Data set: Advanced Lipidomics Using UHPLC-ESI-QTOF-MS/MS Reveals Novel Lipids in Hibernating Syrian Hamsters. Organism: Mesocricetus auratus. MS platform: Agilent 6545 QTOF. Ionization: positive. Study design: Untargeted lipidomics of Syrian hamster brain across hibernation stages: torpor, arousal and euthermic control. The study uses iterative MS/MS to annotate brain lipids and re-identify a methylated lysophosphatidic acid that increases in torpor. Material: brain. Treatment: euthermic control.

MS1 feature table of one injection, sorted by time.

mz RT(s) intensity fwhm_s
950.597 586 3.5e3 11
747.613 586 3.1e3 11
1510.082 586 2.7e3 11
916.581 586 2.1e3 15
738.542 586 2.1e3 20
1024.465 586 1.3e3 18
540.534 586 1.1e3 10
1576.029 586 1.0e3 9
864.624 586 7.7e2 9
598.587 587 2.4e3 10
1602.136 587 1.6e3 13
1572.189 587 1.5e3 9
711.537 587 1.4e3 11
866.542 587 9.3e2 15
791.641 587 8.0e2 14
1625.122 587 7.9e2 6
1032.599 587 7.8e2 11
893.559 588 2.3e3 15
1504.129 588 9.7e2 10
807.576 588 8.4e2 14
756.494 588 8.1e2 12
844.507 589 1.6e3 13
1596.192 589 1.4e3 9
739.545 589 9.3e2 18
952.600 589 8.1e2 8
762.502 590 7.0e3 13
1528.129 590 1.2e3 9
830.639 590 9.0e2 15
848.557 591 5.3e3 10
813.674 591 2.7e3 11
820.583 591 2.5e3 8
917.566 591 2.1e3 12
1620.193 591 1.0e3 8
804.489 591 8.9e2 18
818.572 592 4.6e3 11
914.585 592 3.6e3 11
940.580 592 2.2e3 11
568.334 592 1.3e3 12
754.617 593 1.7e3 13
745.620 593 1.3e3 12
